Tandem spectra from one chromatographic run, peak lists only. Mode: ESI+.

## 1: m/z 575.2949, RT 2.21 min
70.066(30.44) 120.082(27.73) 211.147(17.96) 217.130(64.11) 226.119(29.76) 230.117(10.68) 234.105(15.91) 244.133(46.83) 245.130(73.88) 246.130(15.00) 251.139(11.82) 266.118(9.77) 314.132(21.59) 323.166(12.95) 331.155(56.15) 342.175(10.91) 361.671(11.14) 428.210(100.00) 429.227(15.45) 448.256(10.91) 458.697(9.77) 530.296(10.23)

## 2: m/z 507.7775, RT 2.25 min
101.073(28.78) 110.072(17.96) 155.096(21.36) 159.086(13.00) 191.079(15.78) 199.093(12.38) 204.094(13.00) 217.120(100.00) 235.113(14.25) 244.165(13.62) 245.104(20.43) 266.121(26.32) 300.156(13.32) 314.174(57.28) 319.146(14.55) 328.158(13.32) 345.169(29.42) 346.154(27.25) 363.181(38.38) 446.223(13.93) 474.212(45.51) 491.226(15.17)

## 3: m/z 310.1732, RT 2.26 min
70.066(41.97) 84.082(10.91) 104.051(10.71) 115.052(3.78) 120.081(20.98) 121.087(4.93) 129.106(10.18) 130.085(18.99) 147.113(38.31) 148.117(7.45) 155.117(4.30) 181.104(6.61) 199.148(3.67) 203.075(3.88) 209.134(17.94) 217.134(53.71) 225.087(5.25) 226.154(12.49) 227.135(5.88) 244.168(100.00) 245.165(6.71) 300.168(17.00)

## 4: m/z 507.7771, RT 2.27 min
159.086(32.10) 182.084(16.76) 183.152(17.04) 191.081(22.45) 208.109(23.86) 217.120(100.00) 218.128(17.61) 235.116(15.05) 236.121(15.34) 244.173(26.42) 266.121(57.37) 312.193(33.23) 314.173(72.17) 315.167(15.62) 328.177(17.61) 328.676(20.46) 345.162(18.75) 347.152(17.33) 351.225(15.05) 363.182(36.65) 474.223(24.15) 491.228(24.72)

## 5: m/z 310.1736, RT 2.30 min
70.066(17.10) 84.085(11.78) 104.053(24.43) 120.082(30.62) 125.079(7.47) 129.101(8.33) 130.086(16.53) 131.088(7.90) 147.114(49.00) 149.118(5.17) 158.086(6.75) 181.099(7.04) 194.102(4.89) 209.125(8.48) 213.096(5.75) 217.132(45.97) 218.133(5.32) 226.157(17.81) 227.150(6.61) 244.168(100.00) 245.160(20.12) 300.176(8.91)

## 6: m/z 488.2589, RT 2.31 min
70.071(7.27) 98.058(11.57) 120.085(29.47) 136.068(6.32) 147.075(6.87) 163.091(5.79) 183.149(13.20) 211.142(16.96) 212.139(6.73) 213.124(7.00) 217.132(26.39) 218.135(16.28) 227.100(6.19) 233.128(13.05) 244.132(90.43) 245.130(39.31) 246.132(6.60) 315.158(5.92) 341.184(100.00) 342.183(14.14) 344.177(7.40) 376.182(5.65)

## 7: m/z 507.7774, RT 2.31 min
104.048(11.66) 110.070(15.33) 181.099(21.17) 191.082(26.68) 213.128(15.03) 217.117(100.00) 227.120(22.39) 237.115(23.62) 249.103(12.88) 263.134(16.56) 266.125(27.61) 301.139(12.57) 314.170(62.26) 316.174(16.56) 328.156(20.25) 337.195(14.11) 345.178(18.71) 363.180(35.28) 392.166(16.87) 473.225(19.32) 474.207(29.15) 476.267(18.41)

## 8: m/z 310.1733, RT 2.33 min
70.068(73.29) 84.080(37.13) 104.054(20.31) 115.087(10.83) 120.083(36.35) 129.100(15.66) 130.088(22.63) 143.116(7.54) 147.116(17.60) 148.115(10.06) 209.130(10.44) 212.135(7.93) 214.019(9.28) 217.137(56.88) 218.136(10.44) 226.158(18.57) 227.147(7.74) 244.166(100.00) 245.150(18.18) 246.167(7.74) 262.090(8.51) 300.173(14.12)

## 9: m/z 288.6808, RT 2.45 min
70.065(33.45) 83.059(12.74) 87.098(8.60) 96.043(11.15) 110.072(96.83) 116.073(9.88) 120.076(12.74) 123.067(15.60) 132.075(8.60) 155.044(10.51) 158.059(11.46) 170.000(12.74) 178.132(100.00) 183.134(8.92) 190.126(11.15) 223.156(42.68) 227.129(10.51) 228.061(8.60) 229.160(11.15) 232.035(12.74) 234.098(8.92) 251.147(10.51)

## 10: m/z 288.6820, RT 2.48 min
70.067(24.28) 84.044(10.82) 86.092(9.23) 87.092(10.03) 96.061(10.55) 110.072(100.00) 116.070(17.15) 151.117(8.97) 166.073(8.44) 178.137(42.75) 179.140(12.14) 180.087(9.23) 181.104(8.97) 186.079(9.23) 199.953(9.50) 206.129(10.03) 223.156(78.08) 232.171(8.97) 240.154(9.23) 251.149(39.31) 252.104(9.23) 268.159(10.03)

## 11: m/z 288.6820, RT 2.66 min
70.066(24.52) 94.054(7.71) 95.060(18.74) 110.074(100.00) 111.074(7.44) 116.064(7.17) 117.078(11.02) 136.090(11.02) 164.086(6.34) 174.122(8.54) 175.091(12.12) 178.135(65.58) 179.138(27.83) 183.152(6.34) 204.149(6.61) 207.128(8.81) 223.155(66.11) 224.151(21.77) 226.112(9.09) 234.118(6.61) 251.145(8.81) 252.157(17.36)

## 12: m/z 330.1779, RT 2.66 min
84.044(12.07) 102.056(20.47) 105.072(8.92) 120.081(48.29) 123.092(10.76) 141.102(52.25) 148.081(10.24) 169.098(57.76) 172.110(10.76) 199.113(32.28) 217.137(100.00) 227.105(16.02) 228.108(12.34) 229.112(16.02) 245.129(23.62) 247.099(9.97) 270.161(45.14) 271.165(10.24) 277.074(9.19) 285.121(11.02) 298.157(34.13) 299.156(13.65)

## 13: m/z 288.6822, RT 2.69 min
70.066(19.49) 86.095(9.27) 95.064(13.73) 110.074(100.00) 111.068(10.22) 116.068(22.36) 120.077(9.91) 132.053(11.18) 138.068(16.61) 167.096(8.62) 178.132(85.94) 181.116(8.95) 202.095(11.82) 203.866(11.18) 206.139(13.10) 207.128(8.62) 223.158(56.88) 224.161(17.25) 234.127(13.42) 251.146(15.01) 274.058(11.82) 284.077(12.78)

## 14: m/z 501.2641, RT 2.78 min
70.068(11.93) 136.076(18.90) 155.084(22.60) 183.150(37.06) 204.138(12.04) 213.084(24.61) 214.090(8.76) 217.130(9.40) 230.115(100.00) 231.122(8.55) 233.130(18.16) 240.172(8.13) 245.129(20.69) 252.138(9.19) 261.123(23.75) 301.192(13.42) 329.183(17.00) 337.224(50.68) 365.213(9.61) 390.171(10.03) 408.191(11.19) 476.245(6.97)

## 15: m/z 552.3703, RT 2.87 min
98.058(7.89) 175.065(7.89) 183.149(42.58) 184.156(11.24) 185.150(9.09) 211.143(40.43) 212.151(11.00) 217.135(11.00) 228.100(8.37) 229.155(100.00) 244.126(8.61) 296.138(12.68) 306.214(8.61) 324.232(18.42) 326.213(10.53) 342.139(10.53) 342.243(19.37) 421.294(8.85) 439.195(10.77) 441.237(8.14) 458.164(8.14) 489.701(8.37)

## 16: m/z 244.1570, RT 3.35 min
126.073(17.22) 154.070(11.12) 158.072(14.45) 159.065(100.00) 160.068(13.34) 161.078(16.67) 162.059(47.80) 163.058(18.34) 172.075(31.68) 173.072(13.34) 174.122(15.01) 175.056(8.89) 176.071(25.00) 178.047(13.90) 184.075(25.57) 188.076(17.78) 189.077(11.67) 197.080(11.67) 198.083(13.90) 212.112(11.67) 242.159(14.45)

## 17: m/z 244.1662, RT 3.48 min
130.061(13.67) 154.062(6.95) 158.060(6.71) 159.067(47.49) 162.059(6.00) 168.094(6.48) 171.058(6.95) 172.080(12.95) 173.084(11.51) 175.063(8.63) 184.080(17.98) 185.081(17.75) 186.088(7.92) 197.089(5.28) 198.182(7.67) 199.098(5.04) 200.107(6.00) 208.930(5.51) 212.102(9.59) 227.114(6.00) 242.158(6.95) 244.169(100.00)

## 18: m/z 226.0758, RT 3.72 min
129.053(4.05) 130.061(5.26) 153.056(6.91) 175.986(3.30) 179.061(41.14) 180.065(100.00) 181.076(13.96) 182.075(4.05) 184.064(6.46) 207.063(20.12) 209.055(4.65) 212.055(16.52)

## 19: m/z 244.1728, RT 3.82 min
146.059(0.50) 158.058(1.30) 159.068(44.29) 160.074(5.76) 161.078(0.92) 168.082(2.06) 172.076(19.38) 173.080(2.59) 175.063(1.87) 177.045(0.52) 184.076(14.25) 185.082(7.04) 185.832(0.52) 186.088(2.85) 198.093(0.95) 242.152(10.46) 244.170(100.00)

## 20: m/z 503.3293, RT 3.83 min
70.065(5.04) 158.059(6.84) 159.062(4.68) 162.054(5.76) 185.098(3.78) 198.217(5.04) 200.070(7.01) 214.130(3.78) 237.985(4.86) 242.159(28.42) 243.161(4.68) 244.168(100.00) 244.300(3.42) 245.172(16.55) 246.165(4.14) 258.143(3.42) 260.166(70.85) 261.174(16.19) 262.183(2.34) 321.093(3.78) 322.316(3.60) 346.890(4.50)

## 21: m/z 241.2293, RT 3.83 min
84.958(2.16) 116.046(2.09) 120.048(1.77) 129.074(2.03) 130.064(2.49) 144.040(2.42) 146.051(1.64) 157.083(1.70) 158.057(2.36) 159.067(100.00) 160.075(4.06) 162.058(3.53) 168.078(11.45) 170.060(4.65) 172.075(19.96) 173.079(3.27) 182.092(1.64) 184.075(84.38) 185.083(35.01) 186.088(6.48) 193.224(1.90) 198.090(3.60)

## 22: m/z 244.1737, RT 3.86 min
130.066(1.14) 146.058(0.68) 158.061(1.72) 159.068(43.02) 160.072(3.83) 172.075(19.14) 173.084(3.47) 175.059(0.83) 184.078(1.51) 186.089(1.26) 242.153(1.40) 244.171(100.00)

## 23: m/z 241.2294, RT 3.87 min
91.050(2.93) 92.062(1.98) 120.048(3.88) 130.065(1.98) 132.075(1.90) 144.071(2.53) 145.052(2.37) 146.067(1.90) 158.059(7.67) 159.067(100.00) 160.071(9.49) 162.050(2.85) 168.079(4.98) 170.108(2.85) 172.076(49.12) 173.082(2.77) 183.922(2.14) 184.074(12.98) 185.079(9.89) 186.096(1.90) 199.089(1.90) 216.985(2.85)

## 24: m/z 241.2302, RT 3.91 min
146.051(9.55) 158.059(9.09) 158.965(20.00) 159.069(100.00) 172.076(36.35) 179.034(10.91) 184.073(46.36) 185.078(17.27) 186.059(14.09) 200.061(12.73) 210.064(15.45) 212.074(10.00) 213.077(9.55)

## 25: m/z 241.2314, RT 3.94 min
120.041(17.24) 158.054(10.78) 159.066(100.00) 163.049(12.50) 172.076(56.88) 173.084(17.68) 184.076(48.27) 185.082(41.38) 186.092(23.28) 187.080(10.78) 198.088(12.07)

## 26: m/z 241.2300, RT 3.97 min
145.051(9.28) 146.059(9.56) 158.017(7.82) 159.067(100.00) 160.079(10.72) 172.074(13.62) 180.119(5.51) 181.095(5.51) 184.077(19.71) 185.088(23.77) 186.056(11.30) 188.066(6.09) 196.060(8.70) 198.226(6.09) 201.027(5.80) 210.092(8.12) 224.102(7.24)

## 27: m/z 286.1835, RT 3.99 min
146.059(7.46) 147.062(7.46) 156.082(7.31) 158.059(22.24) 159.069(25.05) 160.069(10.89) 172.074(19.59) 174.055(16.80) 175.066(38.40) 176.066(9.33) 183.070(13.84) 184.073(49.15) 185.084(11.04) 186.060(12.13) 188.071(12.76) 198.091(69.97) 199.098(9.33) 212.115(8.40) 226.121(10.42) 268.180(8.86) 270.185(11.35) 286.181(100.00)

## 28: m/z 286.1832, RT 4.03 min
144.040(4.94) 146.060(15.76) 158.059(19.67) 159.067(22.35) 160.077(8.34) 161.081(5.56) 162.055(12.46) 172.074(10.10) 174.057(8.14) 175.064(4.74) 183.068(14.93) 184.076(35.84) 185.086(19.67) 186.074(4.94) 188.071(6.49) 198.093(30.59) 199.096(11.02) 202.092(5.46) 212.108(9.37) 268.170(5.05) 284.187(5.66) 286.180(100.00)

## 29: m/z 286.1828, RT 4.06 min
146.058(4.73) 158.060(18.93) 159.067(52.64) 160.074(7.04) 162.056(14.09) 170.064(5.89) 172.080(27.95) 173.081(8.43) 174.055(12.13) 175.060(12.35) 183.072(10.16) 184.076(47.80) 185.087(19.40) 186.066(10.39) 197.081(6.12) 198.094(67.19) 199.098(9.24) 226.123(9.58) 240.137(12.24) 254.160(7.74) 270.183(11.66) 286.181(100.00)

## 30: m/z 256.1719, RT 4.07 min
125.073(8.77) 130.068(6.52) 146.060(9.52) 147.070(6.77) 159.072(41.11) 162.055(8.27) 167.120(8.27) 168.074(6.27) 172.070(13.54) 173.085(17.54) 174.052(6.77) 175.064(60.16) 184.075(38.35) 185.083(25.07) 186.055(100.00) 187.089(7.77) 189.077(7.27) 191.095(6.52) 196.070(7.52) 198.085(16.04) 200.071(12.54) 214.093(6.02)

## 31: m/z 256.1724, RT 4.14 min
93.056(6.87) 130.069(13.75) 131.074(6.87) 134.061(7.76) 146.061(21.95) 147.068(14.20) 159.069(71.39) 167.121(8.42) 172.078(37.26) 174.061(9.53) 175.064(100.00) 176.072(13.75) 184.075(35.03) 185.088(26.39) 186.057(53.22) 187.057(7.32) 188.072(29.49) 189.080(13.31) 198.095(9.98) 200.071(12.63) 202.086(7.76) 256.171(49.66)

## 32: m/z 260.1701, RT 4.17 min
130.066(1.09) 133.054(0.88) 146.061(7.64) 147.069(12.66) 148.071(0.83) 159.067(1.99) 162.056(1.47) 172.076(1.23) 174.055(1.11) 175.064(60.84) 176.067(7.53) 186.061(1.15) 188.071(9.54) 189.076(2.99) 190.080(0.64) 200.106(0.92) 202.088(1.05) 258.182(1.47) 260.168(100.00)

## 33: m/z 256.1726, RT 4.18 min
130.068(9.52) 145.037(4.66) 146.057(11.76) 147.068(9.52) 159.067(28.74) 167.112(3.92) 172.070(15.11) 173.089(5.41) 175.062(68.85) 176.068(13.43) 177.070(3.73) 184.076(36.38) 185.081(9.70) 186.056(100.00) 188.075(23.13) 195.106(4.66) 200.072(4.85) 201.082(19.96) 202.085(13.24) 210.088(5.60) 240.144(5.60) 256.172(7.84)

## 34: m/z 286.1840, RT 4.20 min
130.067(4.45) 144.048(6.06) 147.062(4.74) 158.061(12.79) 159.069(59.33) 160.075(13.81) 162.055(14.87) 172.075(19.60) 174.051(6.02) 175.063(18.81) 176.073(5.04) 183.068(13.17) 184.075(45.92) 185.081(22.45) 186.083(14.44) 188.074(5.08) 198.091(45.07) 199.096(6.18) 212.108(8.01) 226.120(6.02) 240.136(7.45) 286.181(100.00)

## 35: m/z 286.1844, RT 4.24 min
146.060(8.74) 158.060(18.99) 159.068(49.34) 160.072(9.53) 162.055(18.46) 170.061(4.26) 172.077(19.63) 175.065(12.50) 176.070(7.85) 183.069(18.05) 184.075(52.20) 185.083(14.65) 186.085(9.42) 188.072(9.03) 198.091(57.42) 199.100(12.04) 212.108(11.57) 226.122(8.70) 228.140(4.34) 240.139(7.56) 270.183(4.37) 286.181(100.00)

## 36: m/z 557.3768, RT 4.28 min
144.040(5.26) 159.062(4.41) 183.143(5.94) 217.191(6.28) 224.237(4.75) 258.150(5.09) 269.256(4.92) 270.186(92.68) 271.184(7.47) 272.202(33.62) 274.194(5.60) 286.180(100.00) 287.182(16.81) 288.198(32.25) 289.214(4.58) 296.061(5.09) 298.215(8.32) 300.199(6.79) 305.758(7.81) 319.040(5.43) 347.306(5.77) 477.575(6.28)

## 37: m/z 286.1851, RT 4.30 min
130.068(5.67) 145.052(5.78) 146.060(5.52) 158.061(25.16) 159.068(58.47) 160.074(8.69) 162.056(21.12) 172.077(28.05) 174.056(7.61) 175.063(10.24) 176.068(6.55) 183.069(25.48) 184.076(81.30) 185.082(24.23) 186.079(9.59) 188.070(7.31) 198.091(100.00) 199.095(16.42) 212.107(11.01) 226.124(12.01) 240.139(10.17) 268.172(8.14)

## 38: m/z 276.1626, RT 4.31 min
70.071(4.70) 107.087(4.58) 146.062(12.74) 147.067(9.66) 159.070(26.00) 160.069(10.15) 162.058(5.57) 163.061(5.20) 172.079(9.28) 173.075(5.57) 175.063(92.82) 176.068(6.81) 186.095(7.06) 188.067(13.12) 189.073(8.66) 202.085(7.18) 203.090(5.08) 216.103(6.31) 228.177(4.95) 257.137(4.08) 273.207(32.91) 274.184(100.00)

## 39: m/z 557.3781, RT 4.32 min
146.059(4.70) 162.058(3.69) 176.070(3.19) 184.076(6.21) 185.080(4.19) 198.083(3.69) 229.054(4.03) 269.169(4.86) 270.185(83.54) 271.189(22.66) 272.200(66.26) 274.184(4.19) 279.050(3.19) 284.203(6.71) 286.179(100.00) 287.184(20.64) 288.191(22.14) 289.195(9.56) 298.215(5.03) 299.096(3.19) 343.114(5.70) 496.267(3.69)

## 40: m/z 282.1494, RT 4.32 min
65.925(8.97) 120.083(12.41) 149.009(9.66) 158.063(16.89) 159.068(70.02) 172.076(45.51) 173.080(12.76) 174.048(9.66) 175.057(7.93) 176.070(22.41) 183.072(21.03) 184.075(80.71) 185.093(7.93) 198.020(9.31) 198.092(100.00) 199.094(17.24) 202.095(7.93) 212.108(15.86) 240.144(17.59) 242.203(10.00) 251.061(12.07) 254.975(11.72)

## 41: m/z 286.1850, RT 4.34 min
146.062(5.58) 156.079(6.12) 158.060(28.83) 159.068(65.48) 160.074(10.30) 162.055(18.07) 172.075(31.40) 173.081(7.68) 175.063(14.62) 176.069(5.93) 183.069(20.14) 184.075(60.35) 185.082(19.95) 186.084(17.20) 188.070(5.99) 198.092(75.44) 199.097(13.65) 200.104(5.49) 212.107(8.66) 226.123(7.89) 240.139(8.93) 286.181(100.00)

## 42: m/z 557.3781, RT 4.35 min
143.024(3.51) 146.059(3.03) 159.070(6.41) 168.052(3.15) 212.130(3.15) 213.059(3.87) 231.094(3.27) 254.161(3.27) 269.256(3.99) 270.186(59.81) 271.190(12.83) 272.200(42.72) 273.209(11.14) 274.201(4.12) 284.200(3.27) 286.178(100.00) 287.183(15.26) 288.199(28.69) 289.188(5.81) 299.217(3.51) 496.409(3.51) 533.078(3.99)

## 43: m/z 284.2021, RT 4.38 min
132.045(7.34) 146.060(17.32) 158.059(18.35) 159.068(42.48) 160.079(15.53) 162.054(18.77) 172.077(64.50) 173.081(8.36) 174.052(12.79) 175.062(13.48) 176.069(11.52) 183.068(33.62) 184.076(94.73) 185.079(32.76) 186.058(39.43) 198.090(100.00) 199.101(13.39) 210.088(7.68) 212.108(19.80) 226.124(14.25) 240.138(22.27) 284.202(38.31)

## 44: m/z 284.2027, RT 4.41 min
130.064(8.70) 147.069(8.79) 158.060(19.84) 159.068(79.05) 160.075(28.91) 162.059(19.02) 172.076(40.41) 173.083(12.59) 175.064(23.46) 183.069(24.37) 184.076(58.79) 185.077(13.13) 186.067(16.48) 188.069(16.58) 196.074(9.96) 198.091(100.00) 199.096(17.75) 212.107(14.04) 226.126(10.14) 240.139(12.32) 268.168(10.24) 284.201(61.67)

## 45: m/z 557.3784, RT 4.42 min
162.051(4.18) 185.088(3.08) 186.053(2.64) 235.055(2.31) 244.131(4.40) 264.042(2.53) 270.186(100.00) 271.191(17.05) 272.200(53.03) 273.202(11.00) 284.198(28.93) 285.207(7.04) 286.179(19.80) 287.186(5.39) 288.198(44.56) 289.197(16.17) 290.191(3.30) 331.873(3.74) 381.066(3.52) 407.245(3.30) 408.146(2.75) 540.226(2.64)

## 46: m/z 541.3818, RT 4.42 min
159.068(1.25) 185.078(1.27) 186.097(1.34) 270.186(100.00) 271.187(23.14) 272.202(57.91) 273.205(6.71)

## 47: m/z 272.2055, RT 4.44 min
130.064(0.60) 145.053(0.56) 158.061(1.27) 159.070(34.69) 160.072(3.61) 168.080(2.58) 172.077(18.99) 173.081(4.36) 184.077(25.17) 185.083(9.98) 186.090(4.20) 187.093(0.55) 198.092(1.73) 270.187(28.49) 272.203(100.00)

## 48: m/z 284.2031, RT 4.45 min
156.072(12.93) 158.059(28.86) 159.068(100.00) 160.073(16.65) 162.056(25.95) 171.066(9.52) 172.077(23.47) 174.057(10.65) 175.064(35.25) 176.067(10.34) 183.067(37.96) 184.077(64.94) 185.082(9.41) 188.069(16.54) 198.090(68.75) 199.100(9.93) 200.108(9.00) 202.086(13.34) 212.105(14.06) 226.123(7.55) 240.142(8.07) 284.202(75.93)

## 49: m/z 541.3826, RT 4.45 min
185.083(2.85) 269.254(3.37) 270.185(61.28) 271.189(12.95) 272.201(100.00) 273.205(16.28) 274.205(1.41) 288.200(1.29) 319.952(1.07) 320.032(1.01) 411.927(1.22)

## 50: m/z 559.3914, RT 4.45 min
143.055(1.13) 159.068(1.54) 162.048(1.36) 172.076(1.13) 184.067(1.18) 217.123(1.63) 244.161(1.13) 270.186(54.00) 271.189(12.10) 272.201(88.43) 273.206(15.36) 274.215(2.90) 275.174(1.81) 284.208(1.59) 285.202(1.27) 286.181(11.37) 287.191(1.18) 288.198(100.00) 289.198(19.80) 327.764(1.45) 423.496(1.72) 457.115(1.36)

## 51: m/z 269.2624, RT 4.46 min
120.049(1.11) 130.066(1.46) 145.056(1.85) 158.063(2.51) 159.069(74.02) 160.075(4.39) 167.075(1.27) 168.081(14.89) 170.061(2.15) 172.077(43.21) 173.082(5.82) 174.082(1.52) 183.068(1.75) 184.077(100.00) 185.084(48.05) 186.090(14.79) 198.091(8.99) 199.097(2.05) 200.106(1.37) 212.106(1.47)

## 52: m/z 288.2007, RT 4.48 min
130.066(1.40) 144.045(1.09) 146.060(1.38) 158.060(5.30) 159.069(40.84) 160.072(3.43) 162.056(8.39) 172.076(10.46) 173.080(2.04) 175.063(3.04) 176.069(1.85) 184.076(1.84) 186.091(10.97) 187.093(1.27) 188.070(1.26) 198.092(1.67) 200.106(1.61) 214.124(1.60) 228.137(1.12) 270.187(2.66) 286.182(2.94) 288.197(100.00)

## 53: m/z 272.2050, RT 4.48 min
145.052(0.65) 146.060(0.99) 158.060(1.09) 159.069(25.88) 160.073(2.66) 168.081(2.53) 169.085(0.52) 172.076(17.04) 173.081(3.11) 174.086(0.50) 175.063(2.39) 184.076(18.42) 185.082(11.31) 186.089(2.97) 187.092(0.74) 198.091(1.67) 199.092(0.54) 270.187(33.86) 272.202(100.00)

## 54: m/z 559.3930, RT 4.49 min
159.070(4.51) 162.062(3.22) 175.994(2.36) 184.075(3.11) 188.067(2.26) 202.104(2.47) 223.217(2.26) 258.007(2.79) 269.211(2.26) 270.187(67.77) 271.187(11.71) 272.200(63.82) 273.206(16.22) 274.186(3.87) 286.181(7.84) 288.194(100.00) 289.200(10.42) 292.181(2.69) 298.226(3.97) 308.977(2.69) 340.228(2.36) 385.070(3.65)

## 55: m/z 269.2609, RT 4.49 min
145.049(1.10) 146.059(1.80) 156.078(1.44) 159.069(45.02) 160.074(5.30) 168.081(8.61) 172.078(29.15) 173.085(4.20) 183.070(1.15) 184.077(100.00) 185.083(53.52) 186.091(12.09) 198.093(9.84) 199.101(2.48) 200.105(2.38) 212.103(2.27) 213.113(1.63)

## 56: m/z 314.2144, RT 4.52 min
144.040(10.03) 158.061(12.55) 159.068(62.21) 160.075(14.70) 162.053(21.86) 169.029(6.99) 172.077(43.02) 173.086(16.49) 175.063(9.32) 176.067(13.44) 183.072(13.79) 184.076(24.91) 186.080(12.19) 188.073(15.77) 198.090(16.85) 202.090(7.71) 210.093(8.42) 214.112(9.68) 224.112(12.55) 268.176(11.65) 296.207(8.60) 314.213(100.00)

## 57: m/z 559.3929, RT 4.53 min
160.069(4.08) 185.107(6.53) 248.935(4.28) 263.111(8.16) 268.160(4.08) 270.184(62.06) 271.185(17.55) 272.202(100.00) 273.194(7.35) 274.205(5.71) 286.187(12.04) 288.196(53.47) 289.197(8.57) 290.198(6.94) 291.125(3.88) 300.200(3.88) 348.056(4.69) 348.186(4.28) 400.188(4.69) 409.744(6.12) 454.923(5.51)

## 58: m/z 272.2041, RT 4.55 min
120.043(0.58) 130.060(0.76) 146.059(0.97) 158.060(2.79) 159.069(38.89) 160.072(4.84) 161.078(0.57) 168.080(4.12) 170.057(0.64) 172.075(22.02) 173.081(4.85) 175.064(2.85) 183.067(0.61) 184.076(30.98) 185.083(16.10) 186.089(5.93) 187.094(1.37) 188.069(0.70) 198.090(2.01) 199.098(0.91) 270.186(40.01) 272.202(100.00)

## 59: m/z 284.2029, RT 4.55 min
118.066(12.71) 130.066(11.86) 132.046(16.10) 146.060(34.74) 158.059(20.33) 159.068(73.98) 162.051(22.59) 170.058(13.56) 172.074(51.68) 173.081(16.94) 174.056(25.41) 175.063(100.00) 176.070(24.57) 184.075(74.83) 185.080(28.24) 186.059(81.04) 188.069(40.39) 196.069(17.22) 198.088(69.48) 199.089(11.01) 226.119(30.78) 243.126(12.14)

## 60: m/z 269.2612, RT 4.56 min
130.071(1.51) 146.063(1.20) 154.070(1.17) 158.058(3.40) 159.068(41.26) 160.072(6.63) 163.066(1.14) 166.947(1.11) 168.080(12.66) 169.085(1.59) 172.076(25.32) 173.080(6.71) 175.059(1.73) 183.067(2.45) 184.077(100.00) 185.084(58.84) 186.091(14.64) 198.091(8.42) 199.099(4.07) 200.106(2.95)

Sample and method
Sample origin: Pseudomonas aeruginosa
Instrument: microTOF LC
Extract: ethyl acetate/methanol
Strain: PA14
Genotype: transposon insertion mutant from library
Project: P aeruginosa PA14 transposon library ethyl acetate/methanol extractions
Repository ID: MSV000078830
